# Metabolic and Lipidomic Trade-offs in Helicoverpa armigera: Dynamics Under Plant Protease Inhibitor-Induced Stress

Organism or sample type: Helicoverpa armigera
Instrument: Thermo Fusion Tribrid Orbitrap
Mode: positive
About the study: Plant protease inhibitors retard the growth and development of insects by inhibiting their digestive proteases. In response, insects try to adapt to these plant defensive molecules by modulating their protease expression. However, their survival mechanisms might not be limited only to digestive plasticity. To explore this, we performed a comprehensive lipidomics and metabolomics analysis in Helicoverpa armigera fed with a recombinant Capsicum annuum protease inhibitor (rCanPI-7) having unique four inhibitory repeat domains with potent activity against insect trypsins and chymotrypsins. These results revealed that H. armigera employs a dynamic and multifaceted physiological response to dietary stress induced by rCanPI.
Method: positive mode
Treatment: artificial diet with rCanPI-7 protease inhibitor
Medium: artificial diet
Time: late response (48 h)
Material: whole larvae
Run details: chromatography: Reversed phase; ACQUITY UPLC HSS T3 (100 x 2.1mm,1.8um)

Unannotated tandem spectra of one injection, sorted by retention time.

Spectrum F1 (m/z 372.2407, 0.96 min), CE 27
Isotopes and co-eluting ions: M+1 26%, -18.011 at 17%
# mass/charge;height
200.1995;1
354.3265;1
372.2407;100

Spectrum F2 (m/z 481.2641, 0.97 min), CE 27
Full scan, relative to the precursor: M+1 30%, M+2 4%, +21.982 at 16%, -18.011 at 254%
# mass/charge;height
169.0745;5
190.8323;2
335.2345;7
338.2534;5
410.2680;4
420.0320;2
427.3007;7
428.2775;4
465.5421;2
481.2645;100

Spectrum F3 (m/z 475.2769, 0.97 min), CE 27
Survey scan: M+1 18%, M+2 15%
# mass/charge;height
89.1068;100

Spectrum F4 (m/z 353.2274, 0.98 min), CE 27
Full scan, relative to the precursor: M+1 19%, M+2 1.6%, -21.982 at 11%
# mass/charge;height
209.1156;1
223.1285;1
237.1100;1
335.2165;5
353.2271;100

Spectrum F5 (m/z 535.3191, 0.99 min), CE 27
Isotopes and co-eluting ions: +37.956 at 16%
# mass/charge;height
104.1064;4
184.0721;100
185.0755;23
517.3081;3
535.3187;5

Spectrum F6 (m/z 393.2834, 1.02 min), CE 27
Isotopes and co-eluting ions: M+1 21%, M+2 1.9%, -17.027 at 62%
# mass/charge;height
376.2568;100

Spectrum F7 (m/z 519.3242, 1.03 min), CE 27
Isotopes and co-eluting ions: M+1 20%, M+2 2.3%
# mass/charge;height
86.0960;3
104.1065;7
184.0721;100
185.0756;23
466.2813;2
501.3134;3
519.3261;4

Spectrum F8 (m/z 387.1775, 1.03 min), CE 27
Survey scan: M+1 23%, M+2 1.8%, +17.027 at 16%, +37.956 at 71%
# mass/charge;height
105.0693;100
121.0641;5

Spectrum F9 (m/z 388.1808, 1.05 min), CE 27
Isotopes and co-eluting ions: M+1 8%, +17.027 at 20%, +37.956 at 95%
# mass/charge;height
105.0693;100
106.0726;60
119.0483;3
121.0640;5
122.0673;3

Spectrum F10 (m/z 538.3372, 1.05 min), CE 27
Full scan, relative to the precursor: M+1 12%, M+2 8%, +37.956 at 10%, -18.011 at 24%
# mass/charge;height
104.1064;6
184.0720;100
185.0756;22
186.0764;15
520.3282;6

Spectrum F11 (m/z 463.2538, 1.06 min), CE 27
# mass/charge;height
91.0569;12
149.0440;13
167.0543;12
168.0532;2
225.0412;4
325.9835;3
341.0153;5
342.0153;19
343.9947;5
359.0258;37
360.0261;100
430.0868;20
445.2435;5
463.2501;13

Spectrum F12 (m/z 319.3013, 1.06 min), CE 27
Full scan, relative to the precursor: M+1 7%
# mass/charge;height
88.0752;3
102.0908;2
256.2617;6
257.2650;48
301.2910;4
319.3013;100

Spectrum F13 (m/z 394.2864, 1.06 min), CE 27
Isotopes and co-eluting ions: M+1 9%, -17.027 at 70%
# mass/charge;height
293.2090;3
377.2598;100

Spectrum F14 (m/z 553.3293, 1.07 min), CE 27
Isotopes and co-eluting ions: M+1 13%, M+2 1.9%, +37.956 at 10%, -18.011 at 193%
# mass/charge;height
86.0960;4
104.1064;8
184.0721;100
185.0757;24
519.3231;2

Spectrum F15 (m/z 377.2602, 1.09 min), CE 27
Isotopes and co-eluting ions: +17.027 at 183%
# mass/charge;height
83.0846;1
200.0391;5
209.1271;1
210.1304;1
276.1771;1
292.1978;1
293.1855;1
293.2032;2
294.1868;4
302.1841;1
303.1876;6
359.2488;2
360.2874;1
377.2600;100

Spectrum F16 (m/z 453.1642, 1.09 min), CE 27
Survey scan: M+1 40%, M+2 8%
# mass/charge;height
93.9473;1
134.9635;1
210.1843;1
271.8178;1
276.2426;1
453.1643;100

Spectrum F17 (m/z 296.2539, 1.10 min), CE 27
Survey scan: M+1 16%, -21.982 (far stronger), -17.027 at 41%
# mass/charge;height
81.0694;2
83.0849;1
93.0692;1
95.0848;2
107.0849;1
122.1036;1
125.0950;1
135.1158;1
136.1191;1
147.1159;1
148.1192;1
168.9625;1
278.2175;2
296.2538;100

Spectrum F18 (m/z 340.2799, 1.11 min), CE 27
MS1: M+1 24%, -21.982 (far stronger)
# mass/charge;height
340.2305;1
340.2797;100
340.3276;1
340.3544;2

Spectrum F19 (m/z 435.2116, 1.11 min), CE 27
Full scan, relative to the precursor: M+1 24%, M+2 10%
# mass/charge;height
75.0599;5
102.9155;5
118.0857;11
119.0847;4
200.0398;7
211.9470;5
291.7897;5
367.2438;8
376.2574;9
408.1900;7
417.2728;7
435.2110;100

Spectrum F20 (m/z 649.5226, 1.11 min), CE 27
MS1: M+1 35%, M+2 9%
# mass/charge;height
274.2720;100

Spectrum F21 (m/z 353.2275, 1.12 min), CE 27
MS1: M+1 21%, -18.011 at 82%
# mass/charge;height
81.0691;4
93.0692;3
95.0848;6
107.0848;4
109.1004;3
130.0489;5
135.1156;3
148.8240;3
148.8324;3
148.8439;4
237.1107;6
261.2190;3
335.2166;5
353.2273;100

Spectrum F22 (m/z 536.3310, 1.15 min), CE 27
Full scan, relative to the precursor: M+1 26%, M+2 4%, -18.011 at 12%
# mass/charge;height
86.0960;2
104.1064;8
184.0721;100
518.3205;6

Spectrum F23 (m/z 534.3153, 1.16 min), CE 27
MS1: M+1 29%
# mass/charge;height
86.0960;2
104.1064;14
184.0721;100
516.3047;3
534.3154;8

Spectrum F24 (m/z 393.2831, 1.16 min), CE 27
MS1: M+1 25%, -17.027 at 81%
# mass/charge;height
376.2567;100

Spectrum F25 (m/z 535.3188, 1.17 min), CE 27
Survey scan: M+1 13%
# mass/charge;height
86.0959;2
104.1064;15
105.1098;3
184.0720;100
185.0756;23
517.3084;3
535.3185;10

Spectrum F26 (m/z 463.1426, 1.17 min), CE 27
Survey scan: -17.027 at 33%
# mass/charge;height
91.0569;12
149.0438;9
150.0428;2
167.0544;9
168.0535;2
225.0410;3
226.0422;2
341.0144;7
342.0158;18
343.9942;3
359.0259;33
360.0262;100
430.0860;21
446.1178;2

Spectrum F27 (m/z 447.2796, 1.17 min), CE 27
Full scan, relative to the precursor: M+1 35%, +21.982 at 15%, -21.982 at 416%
# mass/charge;height
91.0567;2
151.0469;6
152.0307;6
167.0543;1
169.0573;9
300.2277;8
301.2113;1
319.2220;4
361.0239;6
402.2580;2
412.2423;2
429.2692;33
430.2529;12
447.2797;100

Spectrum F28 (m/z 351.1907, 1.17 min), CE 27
# mass/charge;height
81.0693;82
93.0693;68
95.0849;72
99.0798;62
102.9895;49
109.1006;50
116.0286;52
135.1161;53
151.0466;83
152.0310;81
169.0570;100
241.1941;50
259.2034;92
333.1699;66

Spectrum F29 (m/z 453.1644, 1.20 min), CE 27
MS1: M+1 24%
# mass/charge;height
176.8228;3
184.0720;3
337.2505;4
382.2724;3
453.1640;100

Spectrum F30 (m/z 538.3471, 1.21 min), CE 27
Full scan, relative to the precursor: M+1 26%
# mass/charge;height
104.1064;5
184.0721;100
185.0755;4
186.0765;2
520.3353;5

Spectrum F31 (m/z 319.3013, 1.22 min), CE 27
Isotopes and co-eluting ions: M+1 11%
# mass/charge;height
88.0752;3
102.0908;2
103.0747;2
256.2616;6
257.2650;50
301.2910;5
319.3012;100

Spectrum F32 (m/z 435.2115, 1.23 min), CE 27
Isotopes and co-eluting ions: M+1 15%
# mass/charge;height
95.0721;18
129.0649;24
144.9564;16
183.7937;16
237.8596;17
435.2093;100

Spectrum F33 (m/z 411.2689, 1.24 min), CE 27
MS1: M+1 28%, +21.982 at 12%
# mass/charge;height
88.9239;1
109.0121;1
130.0487;1
131.0522;1
158.1538;1
235.8278;1
299.1446;1
320.0501;1
374.1458;1
411.2688;100

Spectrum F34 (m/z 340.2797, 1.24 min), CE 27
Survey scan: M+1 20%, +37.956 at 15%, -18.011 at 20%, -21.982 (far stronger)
# mass/charge;height
95.0847;2
119.9151;2
148.8103;2
148.8210;2
148.8311;3
148.8409;6
148.8517;4
148.8639;3
191.9547;2
203.9820;2
222.9658;2
282.9109;2
322.2724;2
340.2798;100

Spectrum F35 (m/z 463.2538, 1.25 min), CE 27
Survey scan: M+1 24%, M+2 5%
# mass/charge;height
91.0568;8
149.0439;7
150.0431;2
167.0541;5
225.0406;2
341.0142;4
342.0156;9
343.9947;2
359.0258;19
360.0260;52
360.2183;5
378.2282;2
430.0860;10
463.2535;100

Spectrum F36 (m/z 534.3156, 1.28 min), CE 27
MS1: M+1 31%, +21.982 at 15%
# mass/charge;height
86.0960;2
104.1064;14
184.0721;100
516.3052;3
534.3151;8

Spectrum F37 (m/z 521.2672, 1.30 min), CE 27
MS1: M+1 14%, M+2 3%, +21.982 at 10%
# mass/charge;height
81.0695;4
95.0850;5
109.1006;3
121.1005;2
206.0537;5
335.2557;17
336.2590;100

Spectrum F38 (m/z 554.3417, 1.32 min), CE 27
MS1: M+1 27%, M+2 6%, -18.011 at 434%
# mass/charge;height
86.0960;2
104.1064;7
184.0721;100
424.2069;3

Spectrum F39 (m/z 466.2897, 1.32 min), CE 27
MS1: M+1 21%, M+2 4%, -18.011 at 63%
# mass/charge;height
184.0721;100

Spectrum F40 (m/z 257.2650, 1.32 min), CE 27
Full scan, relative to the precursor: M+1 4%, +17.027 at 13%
# mass/charge;height
88.0753;4
89.0785;1
173.4984;2
257.2651;100

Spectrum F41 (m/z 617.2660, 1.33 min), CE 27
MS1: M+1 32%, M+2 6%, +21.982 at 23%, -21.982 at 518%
# mass/charge;height
203.0510;3
265.0059;5
283.0169;100
335.2557;34
437.2024;5
617.2656;10

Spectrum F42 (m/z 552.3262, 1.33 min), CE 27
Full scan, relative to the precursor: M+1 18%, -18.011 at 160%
# mass/charge;height
86.0959;3
104.1064;7
148.8408;2
184.0721;100

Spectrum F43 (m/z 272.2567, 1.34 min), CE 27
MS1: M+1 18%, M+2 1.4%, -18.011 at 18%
# mass/charge;height
86.0596;4
100.0752;12
254.2462;100
272.2566;21

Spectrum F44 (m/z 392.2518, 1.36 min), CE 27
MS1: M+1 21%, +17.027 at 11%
# mass/charge;height
207.1114;13
224.1379;7
290.1842;2
308.1946;100
374.2412;56
392.2516;17

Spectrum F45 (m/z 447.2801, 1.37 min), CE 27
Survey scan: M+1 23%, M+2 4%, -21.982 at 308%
# mass/charge;height
123.0522;1
151.0470;3
152.0309;4
169.0574;6
300.2278;7
301.2114;1
319.2224;4
323.1555;1
335.2171;2
361.0227;1
402.2588;3
429.2700;3
430.2535;12
447.2799;100

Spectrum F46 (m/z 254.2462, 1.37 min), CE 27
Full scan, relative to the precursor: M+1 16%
# mass/charge;height
86.0596;7
95.0848;1
100.0751;23
254.2461;100

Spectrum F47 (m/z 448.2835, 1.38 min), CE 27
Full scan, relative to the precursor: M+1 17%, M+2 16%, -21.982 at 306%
# mass/charge;height
151.0469;3
152.0308;3
153.0341;1
169.0574;4
170.0606;1
300.2283;3
301.2308;6
320.2258;3
336.2196;1
362.0241;1
403.2623;3
430.2715;3
431.2568;11
448.2832;100

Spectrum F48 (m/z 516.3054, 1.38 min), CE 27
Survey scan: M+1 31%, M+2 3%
# mass/charge;height
184.0721;100

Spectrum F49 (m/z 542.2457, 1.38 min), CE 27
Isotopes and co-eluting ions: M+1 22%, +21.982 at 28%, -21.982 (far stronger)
# mass/charge;height
95.0848;2
110.0205;5
120.9653;17
121.1003;2
168.9626;7
206.0534;2
207.9967;100
228.0359;11
230.2464;5
335.2558;35
357.2391;5
437.2032;5
455.2141;16
542.2460;3

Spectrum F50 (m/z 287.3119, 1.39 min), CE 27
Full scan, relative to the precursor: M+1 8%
# mass/charge;height
121.1004;2
139.1110;5
185.1161;2
203.1264;8
212.2358;2
213.2394;7
230.2462;15
231.2496;54
287.3118;100

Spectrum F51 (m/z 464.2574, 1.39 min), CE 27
# mass/charge;height
91.0569;11
148.8421;6
148.8514;5
149.0440;12
167.0547;10
169.0510;5
184.0717;9
225.0412;4
343.0133;18
359.0260;22
360.0259;19
361.0234;100
431.0826;19
464.2568;24

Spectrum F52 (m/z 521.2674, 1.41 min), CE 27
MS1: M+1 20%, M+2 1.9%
# mass/charge;height
81.0695;4
88.0388;5
95.0850;5
106.0493;3
109.1005;3
121.1005;3
146.9809;3
184.0720;2
206.0539;12
207.0574;3
262.2227;3
335.2557;17
336.2589;100
349.2538;3

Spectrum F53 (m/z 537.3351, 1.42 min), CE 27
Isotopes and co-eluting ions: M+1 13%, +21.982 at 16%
# mass/charge;height
104.1064;17
105.1097;4
184.0720;100
185.0755;26
469.2615;5
519.3239;5
537.3339;11

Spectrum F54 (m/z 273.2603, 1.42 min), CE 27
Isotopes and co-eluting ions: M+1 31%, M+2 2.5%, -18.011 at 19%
# mass/charge;height
86.0593;3
100.0751;8
101.0784;4
255.2494;100
273.2598;22

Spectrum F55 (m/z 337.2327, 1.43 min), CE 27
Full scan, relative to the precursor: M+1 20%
# mass/charge;height
337.1849;1
337.1942;1
337.2326;100
337.2807;1

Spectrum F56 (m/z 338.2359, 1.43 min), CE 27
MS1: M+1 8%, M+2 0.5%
# mass/charge;height
130.0491;1
196.1315;1
214.1428;1
222.1834;1
240.1935;1
320.2560;4
338.2358;100

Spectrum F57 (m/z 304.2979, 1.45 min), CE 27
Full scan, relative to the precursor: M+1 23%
# mass/charge;height
91.0538;31
122.0804;2
212.2358;32
304.2978;100

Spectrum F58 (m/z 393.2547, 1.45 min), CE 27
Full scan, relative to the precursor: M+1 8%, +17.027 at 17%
# mass/charge;height
95.0848;1
130.0491;2
207.1118;4
208.1147;4
224.1381;2
225.1416;1
245.2243;2
263.2348;1
308.1947;13
309.1980;44
375.2169;1
375.2445;39
376.2570;21
393.2581;100

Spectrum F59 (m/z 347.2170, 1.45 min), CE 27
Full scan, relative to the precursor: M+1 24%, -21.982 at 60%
# mass/charge;height
84.0801;2
85.1006;3
92.9609;3
95.0846;3
117.0077;2
119.8775;2
148.8196;3
148.8282;3
148.8405;6
148.8500;5
148.8618;4
316.1738;2
347.2166;100

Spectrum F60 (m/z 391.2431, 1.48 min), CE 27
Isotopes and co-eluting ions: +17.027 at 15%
# mass/charge;height
149.0225;1
285.2960;1
317.2068;1
391.2427;100
